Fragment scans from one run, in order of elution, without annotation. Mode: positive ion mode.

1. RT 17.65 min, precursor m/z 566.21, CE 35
207.14  1000;
224.95  500;
404.01  371;
386.65  358;
396.88  285;
551.40  270;
309.41  261;
548.39  246;
300.30  224;
472.92  223

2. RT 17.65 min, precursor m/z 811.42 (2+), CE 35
737.09  1000;
680.55  492;
736.30  365;
788.26  208;
1164.52  170;
679.76  166;
1165.60  136;
666.17  119;
723.01  92;
1222.62  80

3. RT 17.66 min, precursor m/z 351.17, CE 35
177.11  1000;
175.21  799;
334.11  791;
333.11  701;
158.14  509;
291.22  154;
157.19  151;
201.11  123;
145.07  86

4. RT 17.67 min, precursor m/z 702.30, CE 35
219.23  1000;
236.84  232;
521.82  149;
676.96  100;
553.30  77;
684.33  70;
685.15  66;
235.83  64;
285.42  53

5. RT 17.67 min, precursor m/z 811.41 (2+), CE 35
736.97  1000;
680.16  475;
736.33  263;
788.25  213;
680.89  163;
1165.57  144;
722.77  119;
1066.52  84;
1222.53  80;
789.00  78

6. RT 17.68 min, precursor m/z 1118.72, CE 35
446.26  1000;
773.93  228

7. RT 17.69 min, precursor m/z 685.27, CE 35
476.33  1000;
475.20  807;
430.07  552;
650.80  500;
341.97  440;
594.60  418;
282.12  360;
553.54  332;
639.27  331;
667.54  322

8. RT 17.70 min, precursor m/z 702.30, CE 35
219.24  1000;
236.51  266;
522.18  239;
237.16  148;
315.41  137;
569.76  120;
663.31  72;
503.19  67;
685.13  66;
346.44  64

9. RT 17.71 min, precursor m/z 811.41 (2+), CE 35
736.65  1000;
680.13  608;
737.44  214;
788.54  152;
1164.53  148;
1165.53  127;
722.68  123;
787.84  92;
666.60  85;
1065.49  74

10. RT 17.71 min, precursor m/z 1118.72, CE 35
682.45  1000;
574.75  405;
956.25  278

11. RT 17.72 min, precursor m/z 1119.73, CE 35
519.31  1000;
795.59  982;
988.79  902;
1101.73  601;
817.41  534;
539.17  480;
763.24  202;
1083.06  146

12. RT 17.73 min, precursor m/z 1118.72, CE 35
851.72  1000;
747.38  947;
667.15  651;
1086.68  395;
779.75  288;
1100.80  256

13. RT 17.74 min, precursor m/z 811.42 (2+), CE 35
736.68  1000;
680.17  524;
737.46  281;
788.61  165;
1165.55  149;
723.01  136;
1164.52  121;
680.98  120;
1222.57  92;
666.57  92

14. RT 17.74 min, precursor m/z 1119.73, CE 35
795.01  1000;
663.59  443;
485.48  438;
1021.02  438;
683.10  221

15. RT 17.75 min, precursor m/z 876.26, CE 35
651.93  1000;
530.91  752;
369.04  628;
350.98  126;
490.01  122;
801.12  86;
802.02  65;
775.51  57;
634.05  51

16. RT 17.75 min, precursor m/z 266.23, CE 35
238.04  1000;
201.99  581;
250.99  294;
250.33  164;
224.99  122;
166.01  109;
249.32  94;
248.49  86;
219.73  77;
121.22  61

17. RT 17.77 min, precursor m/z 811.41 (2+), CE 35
736.65  1000;
680.12  445;
788.13  181;
737.56  142;
722.68  135;
1164.55  117;
1165.54  117;
666.62  86;
680.93  79;
793.57  78

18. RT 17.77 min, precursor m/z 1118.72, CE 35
956.30  1000;
664.22  321;
937.15  135;
1100.60  110

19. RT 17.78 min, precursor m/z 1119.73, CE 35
1006.28  1000;
529.12  867;
724.42  854;
1060.11  613;
779.41  607;
826.16  411

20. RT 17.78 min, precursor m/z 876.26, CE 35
531.01  1000;
652.05  738;
369.10  545;
350.95  159;
800.80  134;
489.96  118;
736.96  102;
633.88  93;
857.39  66;
505.04  49

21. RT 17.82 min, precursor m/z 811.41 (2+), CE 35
736.64  1000;
680.41  355;
737.51  236;
679.76  216;
788.17  192;
722.69  174;
1164.49  159;
666.12  137;
1165.58  136;
793.60  93

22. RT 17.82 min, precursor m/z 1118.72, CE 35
1068.40  1000;
374.43  563

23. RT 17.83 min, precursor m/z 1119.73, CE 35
1100.47  1000;
629.54  466;
969.01  455;
1102.74  380

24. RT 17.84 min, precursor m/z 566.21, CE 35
225.11  1000;
207.12  626;
368.84  53;
175.15  44;
530.75  44

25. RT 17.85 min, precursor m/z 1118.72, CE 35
969.44  1000

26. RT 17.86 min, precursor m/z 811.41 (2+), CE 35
736.74  1000;
680.21  479;
737.49  279;
788.27  189;
1165.57  185;
666.46  119;
722.81  94;
680.88  92;
1164.58  86;
1066.63  66

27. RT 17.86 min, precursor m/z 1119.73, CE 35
427.18  1000;
588.22  572;
454.82  360;
670.94  232

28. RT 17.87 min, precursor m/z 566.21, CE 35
225.13  1000;
207.16  521;
369.05  89;
385.88  70;
175.06  60

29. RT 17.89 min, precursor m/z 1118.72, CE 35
956.26  1000;
1074.98  798;
340.13  183

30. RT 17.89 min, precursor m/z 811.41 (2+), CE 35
736.92  1000;
680.55  403;
788.51  176;
1165.55  165;
666.16  140;
723.12  135;
1066.59  67;
793.98  63;
679.78  63;
1166.52  56

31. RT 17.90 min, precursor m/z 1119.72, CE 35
744.58  1000;
927.54  721;
1047.00  674;
1063.06  386;
1075.74  332

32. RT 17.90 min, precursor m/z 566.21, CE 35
225.09  1000;
207.15  688;
554.86  331;
531.18  288;
324.21  258;
517.35  223;
557.41  207;
396.42  200;
547.55  192;
290.21  158

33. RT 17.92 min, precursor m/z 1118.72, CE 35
1100.30  1000;
688.15  416;
824.37  318;
681.31  210;
413.14  167

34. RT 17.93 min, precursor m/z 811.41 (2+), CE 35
736.64  1000;
680.49  333;
679.82  197;
737.51  168;
1164.55  150;
722.70  118;
1165.56  115;
666.13  109;
788.56  105;
787.90  102

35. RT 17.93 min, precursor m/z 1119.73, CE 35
1061.92  1000;
601.39  635;
1015.25  612;
853.57  489;
957.10  185;
1075.57  129

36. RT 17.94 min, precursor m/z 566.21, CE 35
548.46  1000;
536.92  577;
500.50  543;
225.17  523;
444.27  483;
207.07  454;
309.50  442;
374.50  390;
502.74  387;
531.18  343

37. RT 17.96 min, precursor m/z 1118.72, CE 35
986.20  1000;
1100.84  660;
510.31  644;
980.21  630;
850.87  521;
664.23  166

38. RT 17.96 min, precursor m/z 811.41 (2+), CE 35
736.98  1000;
680.17  377;
1165.56  215;
736.32  195;
788.33  165;
666.24  135;
793.54  122;
680.90  108;
722.85  98;
1164.58  82

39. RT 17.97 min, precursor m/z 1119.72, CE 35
878.21  1000;
610.44  996;
734.03  916;
1091.49  832;
962.84  326;
797.64  291;
898.98  274

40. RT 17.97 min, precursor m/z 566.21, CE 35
548.17  1000;
225.10  625;
352.91  332;
556.87  331;
531.02  328;
396.13  316;
494.74  284;
512.98  228;
457.41  138;
445.37  126

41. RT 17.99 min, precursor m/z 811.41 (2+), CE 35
737.03  1000;
736.33  724;
680.48  482;
679.87  365;
1164.52  263;
788.10  249;
722.64  194;
666.12  193;
1165.54  176;
793.20  126

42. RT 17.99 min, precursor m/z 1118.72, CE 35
433.32  1000;
674.12  828;
566.24  540

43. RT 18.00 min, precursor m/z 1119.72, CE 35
1030.13  1000;
625.51  565;
802.57  464;
667.33  389;
886.67  248;
1077.48  245;
816.02  232;
683.47  136;
716.30  111

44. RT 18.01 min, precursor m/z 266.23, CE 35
238.06  1000;
201.99  483;
251.01  450;
166.01  153;
249.26  142;
167.09  140;
225.15  124;
250.09  120;
174.13  94;
248.13  62

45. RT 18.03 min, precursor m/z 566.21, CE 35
281.48  1000;
548.15  724;
522.59  633;
207.08  376;
436.09  286;
354.31  239;
368.39  225;
553.56  215;
396.28  190;
520.92  188

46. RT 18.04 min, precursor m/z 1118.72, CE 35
1072.50  1000;
1038.79  406

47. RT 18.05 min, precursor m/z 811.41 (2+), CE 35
736.60  1000;
680.11  551;
788.14  191;
737.47  182;
1164.50  161;
666.07  137;
1165.52  101;
723.09  98;
793.19  87;
681.11  77

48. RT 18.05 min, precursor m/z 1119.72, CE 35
766.04  1000;
874.21  527;
853.60  502;
488.65  266;
942.02  123

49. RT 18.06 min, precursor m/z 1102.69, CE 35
666.23  1000;
665.23  747;
1084.62  429;
1044.29  287;
647.22  230;
648.37  190;
486.21  181;
485.28  149;
1083.76  114;
608.29  104

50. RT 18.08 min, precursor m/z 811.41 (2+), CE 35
736.66  1000;
680.46  361;
737.46  234;
679.81  199;
788.16  171;
1164.53  140;
1165.61  133;
666.55  99;
722.64  91;
793.56  87

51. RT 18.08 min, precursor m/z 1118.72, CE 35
772.16  1000;
491.30  989;
1101.37  834;
1060.40  282

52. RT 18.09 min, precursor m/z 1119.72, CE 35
1041.38  1000;
493.19  782;
1083.33  345

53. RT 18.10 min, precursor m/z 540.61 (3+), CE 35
736.59  1000;
509.94  719;
523.08  218;
491.14  217;
524.95  91;
343.03  87;
526.56  78;
513.42  69;
1165.79  65;
1065.74  62

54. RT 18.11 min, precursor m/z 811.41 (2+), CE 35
737.13  1000;
680.26  789;
736.48  707;
788.30  304;
1165.56  226;
666.20  225;
1164.55  152;
722.76  148;
728.03  97;
1222.52  96

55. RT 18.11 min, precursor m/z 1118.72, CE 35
1068.40  1000;
730.55  646;
843.94  580;
1099.82  448;
665.52  236;
516.51  221

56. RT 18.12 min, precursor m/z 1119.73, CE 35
1091.93  1000;
881.02  1000;
1086.15  957;
610.23  914;
904.45  781;
941.94  708;
733.18  567

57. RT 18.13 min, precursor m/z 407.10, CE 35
278.02  1000;
221.06  346;
261.17  270;
332.06  157;
244.10  83;
179.06  80;
175.14  56;
389.19  42;
202.80  40

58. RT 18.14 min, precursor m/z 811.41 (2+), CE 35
736.73  1000;
680.17  500;
737.45  298;
788.41  224;
1165.56  185;
680.99  137;
722.73  111;
666.62  109;
1164.52  107;
793.63  95

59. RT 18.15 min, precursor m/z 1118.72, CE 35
912.43  1000;
1104.01  554;
549.63  431;
410.00  239;
493.38  198;
996.41  177;
600.10  168;
909.93  160

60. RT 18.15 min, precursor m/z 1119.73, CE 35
660.25  1000;
514.40  461;
842.41  351;
935.56  326;
495.95  300;
819.19  253

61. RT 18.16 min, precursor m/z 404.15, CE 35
386.01  1000;
225.49  939;
224.77  645;
394.21  568;
226.34  399;
207.06  327;
256.99  265;
258.18  258;
188.10  219;
245.36  150

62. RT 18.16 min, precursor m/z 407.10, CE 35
277.99  1000;
221.07  390;
261.18  230;
332.13  146;
244.18  83;
179.14  61;
175.14  54;
259.15  47;
202.93  44

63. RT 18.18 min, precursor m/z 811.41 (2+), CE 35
736.99  1000;
680.24  654;
736.32  280;
1165.55  191;
788.25  165;
681.04  128;
1164.55  117;
666.13  110;
722.73  99;
793.69  93

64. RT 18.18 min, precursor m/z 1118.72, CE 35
1100.54  1000

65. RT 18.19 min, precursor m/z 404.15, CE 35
385.77  1000;
225.08  599;
395.79  562;
207.14  499;
329.00  465;
163.08  451;
285.26  397;
386.43  311;
372.19  287;
394.64  266

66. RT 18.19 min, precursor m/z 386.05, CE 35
256.96  1000;
311.07  105;
240.07  89;
209.08  87

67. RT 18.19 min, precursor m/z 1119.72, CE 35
788.44  1000;
998.03  559;
733.27  405;
915.52  303

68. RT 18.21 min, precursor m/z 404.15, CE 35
225.06  1000;
207.06  220;
386.13  73;
175.04  68;
373.30  57;
241.88  48;
395.23  46;
386.98  45

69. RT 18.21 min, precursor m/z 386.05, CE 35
256.98  1000;
311.09  100;
240.04  82;
208.99  77

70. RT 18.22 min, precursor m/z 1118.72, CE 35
956.67  1000;
648.10  733;
980.89  711;
371.24  648;
1083.28  326

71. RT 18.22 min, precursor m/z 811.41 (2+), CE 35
736.74  1000;
680.15  527;
737.48  348;
788.58  241;
666.17  197;
1165.54  192;
681.02  129;
722.85  128;
1164.54  105;
793.62  97

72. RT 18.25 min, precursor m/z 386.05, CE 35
257.04  1000;
311.02  104;
208.97  97;
239.89  93

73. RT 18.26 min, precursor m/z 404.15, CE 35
358.10  1000;
224.92  497;
207.14  458;
387.18  430;
386.27  387;
195.08  374;
360.39  369;
344.21  350;
297.93  312;
255.22  272

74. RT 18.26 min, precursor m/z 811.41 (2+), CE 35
736.62  1000;
680.52  393;
737.45  211;
679.77  205;
722.75  138;
1164.44  128;
1165.51  115;
788.55  112;
666.20  109;
801.95  83

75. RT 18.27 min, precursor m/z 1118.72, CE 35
655.31  1000;
785.79  265

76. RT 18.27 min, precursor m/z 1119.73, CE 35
1043.53  1000;
560.17  333;
692.44  266;
716.71  253;
791.68  210;
1033.89  167

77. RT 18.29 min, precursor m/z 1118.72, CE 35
615.34  1000;
650.12  574;
925.54  509

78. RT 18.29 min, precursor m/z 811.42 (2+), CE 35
737.13  1000;
736.46  780;
680.44  541;
788.42  337;
679.80  218;
722.76  213;
666.17  205;
1165.59  204;
1164.55  173;
728.09  95

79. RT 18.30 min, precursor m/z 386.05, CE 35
256.97  1000;
311.11  124;
240.07  91;
209.07  79

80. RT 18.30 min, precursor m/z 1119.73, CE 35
1086.86  1000;
667.57  541;
744.42  540

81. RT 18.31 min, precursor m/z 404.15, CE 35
372.21  1000;
331.03  714;
287.84  692;
386.52  680;
302.28  555;
385.91  530;
225.16  522;
389.11  465;
373.24  394;
298.09  376

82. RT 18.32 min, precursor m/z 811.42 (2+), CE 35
736.64  1000;
680.10  526;
737.46  209;
788.23  169;
1164.52  132;
666.14  127;
1165.56  123;
681.16  120;
722.66  112;
789.14  78

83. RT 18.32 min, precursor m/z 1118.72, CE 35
853.47  1000;
1100.88  625;
1049.30  596;
956.55  251;
1077.64  220;
616.95  142

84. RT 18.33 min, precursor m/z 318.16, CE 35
175.09  1000;
300.22  941;
301.27  728;
158.24  606;
144.02  282;
258.09  270;
157.16  205;
240.12  52;
201.28  45;
259.23  44

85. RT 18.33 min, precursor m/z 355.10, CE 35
163.10  1000

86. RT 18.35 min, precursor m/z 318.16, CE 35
300.14  1000;
175.16  950;
301.16  895;
158.12  623;
144.10  320;
258.12  293;
157.19  235;
201.23  73;
259.15  49;
240.15  47

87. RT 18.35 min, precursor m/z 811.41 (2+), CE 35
736.76  1000;
680.15  478;
737.54  225;
788.25  156;
681.09  150;
1165.56  137;
666.14  119;
723.03  118;
793.68  113;
1164.63  102

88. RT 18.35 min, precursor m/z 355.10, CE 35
163.06  1000;
145.13  40

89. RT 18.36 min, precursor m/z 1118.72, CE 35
458.10  1000;
985.48  819;
969.34  570;
907.13  377;
665.46  154

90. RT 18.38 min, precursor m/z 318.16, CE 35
175.13  1000;
300.14  976;
301.23  837;
158.23  645;
144.13  315;
258.09  276;
157.19  216;
201.24  72;
259.23  59;
112.16  40

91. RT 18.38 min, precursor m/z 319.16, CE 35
301.18  1000;
175.13  886;
300.14  620;
158.15  569;
302.17  447;
144.07  263;
176.13  239;
157.16  191;
258.09  190;
259.08  160

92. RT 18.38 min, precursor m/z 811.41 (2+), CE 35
736.60  1000;
680.08  479;
788.09  188;
1164.58  137;
666.02  128;
722.64  127;
1165.52  123;
737.52  119;
680.95  85;
793.61  76

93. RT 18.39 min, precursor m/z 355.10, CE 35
163.05  1000

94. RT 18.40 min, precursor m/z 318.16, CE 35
175.25  1000;
300.15  966;
301.18  918;
158.23  634;
144.18  346;
258.22  285;
157.16  155;
201.30  55;
240.24  55;
283.13  41

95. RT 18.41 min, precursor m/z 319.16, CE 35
301.22  1000;
175.15  762;
302.19  538;
158.17  529;
300.26  437;
176.23  345;
144.07  220;
159.20  202;
157.22  185;
259.23  178

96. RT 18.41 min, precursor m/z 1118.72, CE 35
1026.88  1000;
931.33  768;
568.92  331;
1100.92  324;
938.70  183;
864.54  169;
645.10  162;
1022.96  147;
682.48  128;
609.64  77

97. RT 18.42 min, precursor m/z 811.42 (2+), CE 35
736.62  1000;
680.12  521;
788.16  228;
737.44  203;
1164.47  146;
666.13  137;
1165.53  118;
680.96  104;
723.06  99;
793.10  66

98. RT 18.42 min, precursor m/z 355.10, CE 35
163.10  1000;
145.10  41

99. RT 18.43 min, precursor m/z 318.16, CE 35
175.15  1000;
300.15  911;
301.22  859;
158.20  484;
144.10  322;
258.13  255;
157.16  225;
259.22  74;
201.19  43;
240.24  41

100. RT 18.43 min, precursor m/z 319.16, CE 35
301.12  1000;
175.16  768;
302.23  596;
158.17  497;
176.15  365;
300.15  317;
144.07  224;
159.26  208;
157.20  191;
259.11  186

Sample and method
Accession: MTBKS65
